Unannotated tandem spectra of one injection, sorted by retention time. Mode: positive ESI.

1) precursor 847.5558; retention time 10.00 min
845.6898;10
845.6026;8
844.6711;14
843.6503;11
781.5820;13
780.5707;51
779.5663;100
523.3198;9
497.3021;11
142.9168;13

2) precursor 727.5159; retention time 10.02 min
727.5139;100
725.5687;2
724.6461;4
724.5805;3
685.4417;4
643.4872;4
642.4781;7
641.4781;20
555.4384;3
487.2932;3

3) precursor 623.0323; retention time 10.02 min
623.0326;76
621.5082;100
558.0180;21
540.0045;72
477.9854;29
475.9904;24
455.9821;13
413.9728;10
393.9623;17
367.2532;14

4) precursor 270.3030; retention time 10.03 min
270.3028;100
226.2353;14
187.2052;6
186.2028;32
184.1878;3
158.1695;3
121.0756;3
102.1007;7

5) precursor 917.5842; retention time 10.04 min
917.5820;100
886.5612;32
885.5583;44
640.2831;38
639.2806;73
607.2544;35
580.2625;21
579.2603;46
565.2440;14
552.2723;17

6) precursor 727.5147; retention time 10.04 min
727.5140;100
725.5489;1
686.4414;2
685.4319;4
643.4835;3
642.4743;8
641.4778;19
555.4313;4
487.2974;1
460.4019;2

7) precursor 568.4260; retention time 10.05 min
565.4793;43
536.4363;46
444.3702;100
171.0975;40
147.0949;44
133.0767;48
121.0763;46
119.0610;49
107.0595;38
105.0428;40

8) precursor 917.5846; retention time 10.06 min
917.5828;100
886.5610;27
885.5572;42
640.2853;32
639.2807;72
607.2540;28
580.2630;23
579.2604;42
565.2443;16
552.2714;13

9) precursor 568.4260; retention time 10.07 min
444.3710;100
197.1126;52
185.1145;71
171.0968;74
161.1109;52
157.0800;66
147.0944;52
145.0788;64
133.0776;63
119.0606;93

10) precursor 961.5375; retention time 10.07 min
684.2288;21
683.2272;44
682.2272;77
652.2095;37
651.2072;58
625.2125;21
624.2142;52
623.2104;100
580.2238;28
579.2219;48

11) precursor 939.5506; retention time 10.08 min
939.5518;11
661.2485;17
660.2434;16
630.2267;26
629.2237;49
603.2284;25
602.2320;54
601.2291;100
574.2414;11
555.1851;12

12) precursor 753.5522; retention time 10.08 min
753.5514;100
751.6464;2
751.5835;3
751.5096;3
750.5228;3
583.2974;7
582.2952;3
536.3275;2
500.3770;2
283.2511;5

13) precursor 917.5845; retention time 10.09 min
917.5843;100
886.5608;23
885.5576;41
640.2845;36
639.2821;82
607.2549;30
580.2640;26
579.2595;49
565.2436;18
552.2722;14

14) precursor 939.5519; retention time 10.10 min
661.2520;16
660.2448;16
631.2261;10
630.2278;23
629.2264;40
603.2303;25
602.2319;50
601.2288;100
574.2421;12
555.1872;10

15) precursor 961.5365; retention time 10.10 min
684.2267;21
683.2312;45
682.2263;73
652.2109;30
651.2065;50
625.2124;29
624.2140;55
623.2107;100
580.2260;27
579.2224;57

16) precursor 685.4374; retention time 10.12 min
685.4374;100
683.5364;1

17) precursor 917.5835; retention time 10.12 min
917.5827;94
886.5611;20
885.5584;24
640.2831;36
639.2815;100
607.2551;21
580.2637;20
579.2595;45
565.2435;16
552.2740;15

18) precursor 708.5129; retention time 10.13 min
664.4572;38
663.4551;83
639.4959;36
608.3945;42
607.3895;92
552.3292;34
551.3268;100
496.2645;29
495.2628;76
439.1975;14

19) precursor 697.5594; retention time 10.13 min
697.5597;100
695.5617;3
694.5770;2
694.5281;1
640.5007;2
630.5474;2
627.4995;3
615.4693;1
297.0684;1
223.0479;1

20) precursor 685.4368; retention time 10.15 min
685.4365;100

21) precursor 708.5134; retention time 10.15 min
664.4570;26
663.4548;73
639.4987;13
608.3937;45
607.3892;99
552.3298;41
551.3262;100
496.2652;27
495.2628;86
439.1987;18

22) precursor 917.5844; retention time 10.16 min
917.5791;100
886.5663;19
885.5529;29
641.2899;14
640.2805;18
639.2809;61
607.2552;22
605.2745;14
580.2702;19
579.2624;39

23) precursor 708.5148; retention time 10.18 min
671.3226;16
664.4597;30
663.4515;54
639.4957;58
608.3936;44
607.3906;100
552.3288;28
551.3280;95
496.2733;29
495.2639;87

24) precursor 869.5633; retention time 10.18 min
869.5618;100
867.6770;10
867.6129;3
866.6801;8
800.5533;2
593.2706;6
592.2650;25
591.2599;58
585.4030;2
532.2454;3

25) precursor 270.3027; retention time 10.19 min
270.3028;100
227.2389;3
226.2380;16
188.2071;2
187.2066;6
186.2019;30
184.1867;2
102.0995;5
83.0564;4

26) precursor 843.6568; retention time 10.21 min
843.6570;100
841.6498;1
841.5690;1
841.1811;1
840.6578;1
697.3076;1
614.4810;1
283.2528;1
158.9410;2
90.9468;1

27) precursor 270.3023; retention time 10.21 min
270.3035;100
227.2427;4
226.2381;18
187.2018;3
186.2035;42
184.1889;4
102.1018;3
83.0545;2

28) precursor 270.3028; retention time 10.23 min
270.3022;100
227.2439;3
226.2384;8
187.2069;4
186.2032;32
184.1894;4

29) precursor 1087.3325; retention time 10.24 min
445.1153;18
429.0842;42
372.0938;17
371.0932;53
359.0204;37
357.0599;20
356.0612;31
355.0616;100
299.0505;30
237.0644;50

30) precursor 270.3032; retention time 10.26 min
270.3026;100
227.1087;3
226.2379;18
212.0656;3
187.2087;8
186.2038;46
184.1842;3
114.1010;3
102.1004;3

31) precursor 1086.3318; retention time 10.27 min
445.1153;19
430.0854;21
429.0829;36
371.0938;46
359.0199;32
357.0587;22
356.0621;38
355.0622;100
299.0508;29
237.0645;62

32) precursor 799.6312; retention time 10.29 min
799.6307;100
797.6230;2
797.4391;1
796.6290;1
355.0587;1
299.0485;1
283.2536;1
223.0444;1

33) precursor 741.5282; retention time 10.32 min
741.5291;100
739.6238;3
739.5710;3
738.6062;5
656.4937;7
655.4918;23
608.4016;2
569.4598;3
551.3309;2
299.0492;3

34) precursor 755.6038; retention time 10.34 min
755.6042;100
753.6163;1
691.5294;1
616.4901;1
479.2276;1
415.0311;1
284.2522;1

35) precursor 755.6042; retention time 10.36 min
755.6031;100
753.5861;1
752.6718;1
752.5844;1
623.5130;1
480.2349;1
479.2232;3
327.1713;1
284.2524;1

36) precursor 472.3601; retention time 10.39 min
472.3596;100
206.0677;2
204.0672;3
174.0937;2
173.0997;13
172.0954;76
128.1196;2
118.0214;3
117.0303;3
116.0273;77

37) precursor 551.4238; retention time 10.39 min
551.4228;25
460.3622;40
459.3587;100
205.1407;80
191.1234;24
187.1283;20
157.0814;30
145.0786;32
121.0773;27
119.0607;30

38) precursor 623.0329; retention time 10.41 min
623.0319;100
558.0154;21
541.0079;14
540.0026;77
477.9853;33
475.9898;31
455.9891;11
393.9640;26
331.9464;10
289.9328;15

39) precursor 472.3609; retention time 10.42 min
472.3599;100
204.0681;4
174.0910;3
173.0971;9
172.0953;75
118.0242;4
117.0302;5
116.0274;69
59.9577;2

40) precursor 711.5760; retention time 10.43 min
711.5770;100
709.1714;3
708.1790;1
643.3925;1
641.5173;2
607.3961;1
495.2690;2

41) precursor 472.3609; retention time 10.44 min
472.3596;100
204.0710;5
174.0939;3
173.0997;9
172.0954;84
118.0243;5
117.0306;3
116.0274;79

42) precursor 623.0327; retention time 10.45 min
623.0322;100
558.0148;24
541.0046;10
540.0042;67
477.9847;25
475.9905;12
455.9805;8
393.9604;14
373.9601;5
331.9388;6

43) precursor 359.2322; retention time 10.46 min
359.2318;100
357.1936;11

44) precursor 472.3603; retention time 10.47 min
472.3597;100
204.0681;3
174.0924;3
173.0983;9
172.0960;77
118.0233;5
117.0305;5
116.0273;62

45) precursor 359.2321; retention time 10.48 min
359.2326;100
358.2013;8

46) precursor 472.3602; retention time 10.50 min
472.3596;100
204.0714;3
174.0900;4
173.0980;7
172.0958;95
118.0239;5
117.0305;7
116.0273;86

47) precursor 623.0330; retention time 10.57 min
623.0320;100
558.0185;21
541.0072;10
540.0037;79
477.9873;20
475.9937;14
455.9822;20
415.9701;17
413.9669;10
393.9683;24

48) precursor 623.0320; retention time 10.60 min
623.0317;100
621.4246;5
558.0200;9
541.0166;6
540.0061;43
478.9864;5
477.9891;14
475.9904;11
455.9807;5
393.9681;6

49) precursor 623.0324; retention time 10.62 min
623.0330;100
620.4194;5
558.0182;13
540.0043;40
477.9860;11
475.9918;5
455.9801;9
393.9676;7

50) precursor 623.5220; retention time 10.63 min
623.5214;100
558.0169;11
540.0035;24
477.9864;13
475.9884;6
455.9828;5
415.9656;3
393.9655;7
351.9536;3
331.9446;4

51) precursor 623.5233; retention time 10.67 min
623.5227;100
558.0185;10
541.0088;4
540.0016;45
477.9816;15
475.9911;9
457.9765;5
455.9851;5
415.9662;6
393.9656;6

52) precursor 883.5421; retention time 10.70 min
883.5433;18
610.2734;18
609.2689;50
608.2631;10
593.2676;16
592.2605;31
591.2606;100
559.2328;9
532.2411;8
531.2358;8

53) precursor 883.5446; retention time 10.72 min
883.5447;23
611.2656;10
610.2711;27
609.2699;68
608.2564;16
593.2719;18
592.2665;45
591.2593;100
549.2504;11
531.2365;19

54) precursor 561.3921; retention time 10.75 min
561.3921;100
559.5149;53
559.3880;15
559.1335;25
558.4977;11
529.4185;6
312.2801;9
282.2650;6
160.9286;9
142.9168;67

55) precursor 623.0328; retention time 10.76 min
623.0321;100
558.0186;31
540.0027;99
477.9874;31
475.9877;15
455.9798;13
415.9672;18
413.9698;18
393.9613;15
289.9341;11

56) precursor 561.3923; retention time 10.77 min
561.3911;100
559.5156;53
559.3781;21
559.1277;19
558.4985;4
309.1538;3
172.1018;5
160.9284;5
142.9158;43
116.0277;4

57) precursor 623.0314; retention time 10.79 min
623.0308;100
558.0119;30
541.0085;13
540.0040;98
477.9810;19
475.9882;29
455.9810;14
413.9680;19
393.9664;20
331.9444;11

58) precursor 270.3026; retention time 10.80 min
270.3024;100
227.2407;4
226.2369;19
187.2063;4
186.2051;23
184.1887;4
158.1698;3
114.1011;4
102.1005;8

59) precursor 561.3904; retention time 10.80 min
561.3934;100
559.5153;39
559.3813;15
559.1266;16
558.5006;6
527.4111;3
526.3957;3
312.2821;5
158.9408;3
142.9155;59

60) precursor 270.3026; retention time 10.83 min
270.3022;100
268.2511;5
227.2424;6
226.2372;24
187.2062;5
186.2025;49
184.1895;7
102.0990;3

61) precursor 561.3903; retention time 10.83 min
561.3921;100
559.5143;68
559.4665;4
559.4303;4
559.3763;13
559.1299;17
558.4936;7
312.2815;4
294.2749;5
142.9153;63

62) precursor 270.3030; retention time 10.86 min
270.3018;100
226.2379;17
186.2022;31
184.1823;3
156.1552;3
142.1359;3
97.0764;3
71.0460;3

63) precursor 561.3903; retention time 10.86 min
561.3925;100
559.5156;87
559.3821;18
559.1303;22
558.5016;10
310.3058;8
266.2681;5
144.9124;7
142.9155;58
105.0431;7

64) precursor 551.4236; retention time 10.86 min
551.4186;62
548.5141;51
459.3589;100
257.1746;45
217.1412;43
205.1422;89
123.0934;31
121.0776;39
119.0608;43
95.0579;30

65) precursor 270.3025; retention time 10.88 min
270.3021;100
268.2807;3
268.2509;3
226.2350;4
186.2024;24
142.1380;2
102.0997;4

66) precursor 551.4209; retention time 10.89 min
551.4261;62
548.5062;38
459.3581;100
300.2785;32
217.1442;59
205.1430;35
161.1110;27
151.0900;45
147.0942;39
123.0917;40

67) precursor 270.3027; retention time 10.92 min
270.3019;100
268.2482;5
227.2404;2
226.2380;20
204.0423;3
187.2048;3
186.2036;39
184.1885;6
164.1065;2
102.1016;3

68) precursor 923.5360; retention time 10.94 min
923.5372;62
647.2380;11
646.2368;35
645.2324;100
627.2184;12
601.2413;8
570.2270;7
569.2157;7
552.2025;8
551.2003;10

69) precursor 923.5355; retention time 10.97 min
923.5439;58
921.7126;10
648.2499;10
647.2471;14
646.2306;37
645.2353;100
627.2257;9
570.2222;8
551.2074;14
539.2407;30

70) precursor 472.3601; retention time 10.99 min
472.3592;100
204.0694;4
173.0984;11
172.0954;84
118.0232;4
117.0302;5
116.0274;75
59.9595;2

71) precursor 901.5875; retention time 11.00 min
901.5917;71
625.3015;8
625.2620;13
624.2893;45
623.2869;100
622.2781;41
608.2504;8
607.2593;20
605.2756;7
561.2454;18

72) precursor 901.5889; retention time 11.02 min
901.5887;79
839.5533;6
625.2872;10
624.2897;43
623.2864;100
622.2776;29
607.2582;16
605.2681;6
563.2620;9
561.2488;16

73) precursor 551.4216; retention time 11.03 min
459.3595;36
458.3479;35
283.1941;34
257.1760;28
217.1429;100
209.1178;27
195.0991;22
151.0899;90
123.0931;62
119.0615;32

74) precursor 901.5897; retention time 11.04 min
901.5900;73
625.2857;9
624.2896;38
623.2867;100
622.2794;31
607.2551;7
563.2627;8
562.2533;6
561.2484;17
560.2420;6

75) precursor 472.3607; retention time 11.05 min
472.3603;100
204.0723;4
174.0927;4
173.0991;7
172.0959;70
118.0250;2
117.0301;4
116.0274;61

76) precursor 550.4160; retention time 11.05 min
548.5052;34
459.3583;44
458.3495;70
300.2799;45
283.1929;66
282.2686;37
257.1747;36
217.1435;76
151.0903;100
123.0923;58

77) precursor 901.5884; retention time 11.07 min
901.5878;65
625.2849;9
624.2888;38
623.2848;100
622.2793;34
605.2745;5
563.2612;9
562.2499;6
561.2482;20
560.2391;8

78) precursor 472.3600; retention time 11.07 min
472.3589;100
204.0702;3
174.0927;2
173.0984;9
172.0954;74
118.0230;2
117.0297;4
116.0273;56

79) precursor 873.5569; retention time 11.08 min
873.5561;87
598.2681;2
597.2604;8
596.2579;34
595.2542;100
594.2463;27
563.2280;2
537.2434;2
536.2347;22
535.2313;48

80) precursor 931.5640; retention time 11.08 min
931.5639;72
655.2649;13
654.2610;40
653.2597;95
625.2639;15
621.2313;21
593.2427;18
567.2646;25
566.2509;66
565.2413;100

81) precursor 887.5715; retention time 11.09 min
887.5723;100
885.5501;21
610.2706;29
609.2696;65
608.2599;25
592.2606;21
591.2590;60
575.2622;30
549.2498;13
531.2384;26

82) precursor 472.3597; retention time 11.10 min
472.3594;100
204.0713;3
174.0923;2
173.0979;9
172.0953;71
118.0236;2
117.0309;5
116.0272;63

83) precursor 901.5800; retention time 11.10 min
901.5868;52
625.2592;17
624.2508;44
623.2537;100
622.2790;23
607.2624;10
606.2448;14
605.2342;30
563.2253;12
561.2477;14

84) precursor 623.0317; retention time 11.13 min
623.0319;93
558.0148;22
541.0078;12
540.0048;100
477.9818;31
475.9877;20
455.9797;16
415.9651;10
413.9684;9
289.9288;9

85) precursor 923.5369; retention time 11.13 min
923.5340;67
647.2355;15
646.2366;38
645.2328;100
606.2909;6
601.2402;6
595.1985;7
586.2167;5
355.0621;10
223.0498;4

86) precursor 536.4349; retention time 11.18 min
534.4992;100
444.3709;46
282.2672;88
209.1141;43
171.0964;53
159.0944;45
157.0799;62
145.0788;60
123.0915;64
119.0607;49

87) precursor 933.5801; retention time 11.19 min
933.5905;59
931.5619;41
657.2928;23
656.3132;15
655.2913;34
654.2662;20
621.2693;15
595.2664;19
504.2476;39
503.2434;100

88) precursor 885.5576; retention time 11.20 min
885.5582;28
867.5494;12
610.2732;19
609.2701;48
608.2634;15
592.2639;44
591.2600;100
559.2321;10
549.2475;11
531.2376;15

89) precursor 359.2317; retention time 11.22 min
359.2308;100
357.1919;11
158.9425;10
119.0661;5

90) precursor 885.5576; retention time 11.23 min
885.5570;26
867.5445;9
610.2734;20
609.2709;46
608.2617;16
592.2639;41
591.2599;100
559.2311;14
549.2455;10
531.2366;12

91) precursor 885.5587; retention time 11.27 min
885.5585;24
867.5408;10
610.2738;15
609.2701;58
608.2634;22
592.2626;37
591.2588;100
589.2469;14
549.2451;11
531.2404;11

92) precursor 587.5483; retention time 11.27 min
587.5472;100
584.5949;1
584.5209;1
584.4738;1
346.3117;1

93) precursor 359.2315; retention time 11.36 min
359.2307;100
357.1910;11

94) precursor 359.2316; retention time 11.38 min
359.2296;100
357.1873;8
218.0616;4
90.9476;5

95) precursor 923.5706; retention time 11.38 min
923.5698;100
889.5507;23
646.2764;34
645.2697;87
611.2467;25
599.2797;38
598.2778;26
583.2456;34
540.2386;26
539.2422;67

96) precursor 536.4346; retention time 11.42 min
444.3704;51
197.1149;55
171.0970;72
157.0799;88
147.0946;74
145.0788;80
133.0777;72
121.0759;80
119.0600;100
105.0430;54

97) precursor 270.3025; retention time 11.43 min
270.3028;100
226.2371;22
187.2064;6
186.2030;31
184.1860;5
170.1664;4
132.9630;3

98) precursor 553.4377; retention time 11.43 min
551.6261;38
550.6281;100
459.3576;23
175.1283;19
173.1128;16
161.1092;18
157.0808;17
133.0775;24
121.0767;26
119.0592;22

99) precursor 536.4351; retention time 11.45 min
171.0977;67
159.0960;82
157.0801;70
147.0943;76
145.0789;94
133.0780;73
121.0765;66
119.0605;100
105.0436;67
95.0578;59

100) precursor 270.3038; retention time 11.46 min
270.3036;100
227.2432;9
226.2369;17
187.2065;4
186.2015;26
184.1896;5
169.0796;4
159.0788;3
145.9456;3
102.1008;5

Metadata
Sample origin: Cyanobacteria
MS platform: maXis
Preparation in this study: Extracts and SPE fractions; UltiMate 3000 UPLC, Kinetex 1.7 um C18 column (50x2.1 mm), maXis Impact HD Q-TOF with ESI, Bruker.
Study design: Cyanobacteria crude extracts and solid-phase extraction (SPE) fractions were analysed by LC-MS/MS for molecular networking. The runs include extracts, fractions, pooled QC and methanol blanks, with no designed comparison between conditions.
Run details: method: C18 reversed phase, ESI, maXis Q-TOF
Study: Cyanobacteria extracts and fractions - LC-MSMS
